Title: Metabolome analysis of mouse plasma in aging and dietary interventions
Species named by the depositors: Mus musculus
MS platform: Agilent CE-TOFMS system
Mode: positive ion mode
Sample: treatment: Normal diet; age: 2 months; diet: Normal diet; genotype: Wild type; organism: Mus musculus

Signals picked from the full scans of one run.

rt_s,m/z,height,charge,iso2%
2261,134.997,5.1e3,-,-
2263,66.672,4.2e3,-,-
2263,67.351,2.5e3,-,-
2264,107.073,3.7e3,-,-
2264,457.353,3.0e3,-,-
2265,65.986,9.2e3,-,-
2265,116.986,5.3e3,-,-
2265,67.304,2.5e3,-,-
2266,65.902,1.0e4,-,-
2268,66.455,5.7e3,-,-
2269,68.998,5.6e3,-,-
2270,385.292,2.7e3,-,-
2271,66.029,8.6e3,-,-
2272,107.069,3.9e3,-,-
2276,68.018,3.5e3,-,-
2277,66.230,8.2e3,-,-
2278,107.073,3.9e3,-,-
2278,64.017,4.1e3,-,-
2279,135.002,7.2e3,-,-
2279,162.991,6.3e3,1,-
2279,165.059,4.4e3,-,-
2279,84.961,3.6e3,-,-
2280,457.354,2.7e3,-,-
2283,66.983,3.2e3,-,-
2284,66.743,4.2e3,-,-
2284,165.004,2.5e3,-,-
2286,66.465,5.5e3,-,-
2287,67.209,3.1e3,-,-
2287,197.229,2.6e3,-,-
2288,107.073,3.8e3,-,-
2289,66.785,3.8e3,-,-
2291,66.029,8.8e3,-,-
2291,116.997,4.8e3,-,-
2291,67.162,3.6e3,-,-
2292,116.986,4.9e3,-,-
2292,68.020,4.3e3,-,-
2294,74.136,2.5e3,-,-
2294,66.898,3.6e3,-,-
2296,66.399,5.8e3,-,-
2296,51.106,2.6e3,-,-
2297,297.246,2.6e3,-,-
2298,134.997,5.3e3,-,-
2298,83.149,2.9e3,-,-
2299,68.996,5.0e3,-,-
2299,267.229,2.6e3,-,-
2300,66.832,3.5e3,-,-
2301,135.002,5.7e3,-,-
2301,66.568,5.1e3,-,-
2301,74.136,2.6e3,-,-
2301,297.239,2.5e3,-,-
2302,66.465,5.5e3,-,-
2302,377.330,3.1e3,-,-
2307,66.024,8.7e3,-,-
2308,66.455,5.5e3,-,-
2308,182.038,2.9e3,-,-
2310,107.072,3.7e3,-,-
2311,68.997,5.1e3,-,-
2312,67.219,2.9e3,-,-
2312,457.353,2.7e3,-,-
2312,197.229,2.6e3,-,-
2313,66.559,4.8e3,-,-
2314,67.021,3.3e3,-,-
2315,116.986,4.6e3,-,-
2315,385.291,2.8e3,-,-
2316,377.330,2.9e3,1,-
2316,68.070,2.7e3,-,-
2316,135.002,6.1e3,-,-
2316,165.059,4.1e3,-,-
2318,66.512,5.4e3,-,-
2318,69.000,4.8e3,-,-
2318,297.245,2.5e3,-,-
2320,66.277,7.2e3,-,-
2320,64.017,4.0e3,-,-
2320,66.253,7.6e3,-,-
2322,457.353,2.7e3,-,-
2324,65.893,1.0e4,-,-
2326,377.323,3.4e3,-,-
2326,267.235,2.7e3,-,-
2328,134.997,8.2e3,-,-
2328,162.996,5.0e3,-,-
2328,165.063,4.0e3,-,-
2328,84.962,3.7e3,-,-
2328,111.991,2.5e3,-,-
2328,165.059,3.9e3,-,-
2332,116.986,4.3e3,-,-
2332,117.010,2.7e3,-,-
2334,66.597,4.6e3,-,-
2335,377.330,3.3e3,1,-
2336,66.258,7.5e3,-,-
2336,65.841,1.1e4,-,-
2336,68.997,5.4e3,-,-
2337,66.761,3.8e3,-,-
2338,66.465,5.2e3,-,-
2338,66.827,3.6e3,-,-
2338,67.002,3.1e3,-,-
2340,97.171,6.8e3,-,-
2340,93.092,4.9e3,-,-
2340,68.016,4.0e3,-,-
2340,83.149,3.1e3,-,-
2341,65.846,1.1e4,-,-
2341,425.213,6.4e3,-,-
2342,65.827,1.1e4,-,-
2342,116.986,4.6e3,-,-
2342,117.010,2.8e3,-,-
2342,107.073,3.9e3,-,-
2342,457.353,3.1e3,-,-
2343,162.991,3.6e3,-,-
2344,66.432,5.5e3,-,-
2344,66.889,3.5e3,-,-
2344,183.211,2.7e3,-,-
2346,66.578,4.7e3,-,-
2346,64.980,2.8e3,-,-
2347,66.907,3.2e3,-,-
2348,135.002,5.9e3,-,-
2348,93.087,5.3e3,-,-
2348,116.996,5.0e3,-,-
2349,64.020,3.3e3,-,-
2350,151.095,3.5e3,-,-
2350,165.063,3.3e3,-,-
2350,66.747,3.9e3,-,-
2352,62.046,6.7e3,-,-
2352,68.997,4.8e3,-,-
2354,68.020,3.8e3,-,-
2354,182.089,2.6e3,-,-
2355,160.110,3.1e3,-,-
2355,64.980,2.7e3,-,-
2356,93.074,1.1e4,-,-
2356,107.069,3.5e3,-,-
2356,87.080,2.5e3,-,-
2356,66.181,1.2e4,-,-
2357,66.850,3.4e3,-,-
2358,297.239,3.0e3,-,-
2358,64.019,2.9e3,-,-
2359,195.134,5.0e3,-,-
2360,66.024,8.6e3,-,-
2360,62.046,6.3e3,-,-
2361,66.230,7.6e3,-,-
2361,107.073,3.5e3,-,-
2361,182.089,2.7e3,-,-
2361,51.106,2.6e3,-,-
2362,369.302,4.9e3,-,-
2362,68.024,3.9e3,-,-
2364,83.149,2.9e3,-,-
2364,107.069,4.1e3,-,-
2365,66.738,3.9e3,-,-
2366,66.629,4.3e3,-,-
2366,162.996,3.6e3,-,-
2366,67.242,3.0e3,-,-
2368,165.005,2.6e3,-,-
2368,457.346,2.5e3,-,-
2368,84.077,2.5e3,-,-
2369,87.080,2.5e3,-,-
2370,67.162,3.5e3,-,-
2370,67.026,3.2e3,-,-
2370,267.228,2.6e3,-,-
2372,97.170,5.4e3,-,-
2372,67.002,3.1e3,-,-
2372,135.002,5.4e3,-,-
2374,67.181,3.2e3,-,-
2374,65.968,8.7e3,-,-
2374,66.563,4.7e3,-,-
2376,84.959,2.7e3,-,-
2377,68.071,2.7e3,-,-
2378,83.149,2.8e3,-,-
2378,51.106,2.5e3,-,-
2380,182.033,3.1e3,-,-
2380,66.024,8.7e3,-,-
2381,457.353,2.8e3,-,-
2382,162.991,4.0e3,-,-
2382,66.427,5.8e3,-,-
2384,68.021,3.9e3,-,-
2384,162.996,3.6e3,-,-
2384,67.025,3.1e3,-,-
2385,165.059,3.5e3,-,-
2386,377.330,3.3e3,-,-
2386,297.246,2.6e3,-,-
2387,66.794,3.7e3,-,-
2388,67.162,3.5e3,-,-
2390,107.069,4.0e3,-,-
2390,97.172,3.8e3,-,-
2390,68.076,2.8e3,-,-
2392,66.879,3.3e3,-,-
2392,66.917,3.3e3,-,-
2396,151.089,4.3e3,-,-
2397,151.095,4.2e3,-,-
2398,297.239,2.8e3,-,-
2399,51.106,2.6e3,-,-
2400,66.766,3.9e3,-,-
2400,68.022,4.1e3,-,-
2400,107.073,4.1e3,-,-
2400,165.059,3.9e3,-,-
2400,66.992,3.1e3,-,-
2400,117.010,2.9e3,-,-
2401,67.384,2.5e3,-,-
2402,182.038,2.5e3,-,-
2402,87.079,2.5e3,-,-
2404,65.977,9.5e3,-,-
2404,151.089,4.0e3,-,-
2405,66.550,4.8e3,-,-
2405,66.672,4.3e3,-,-
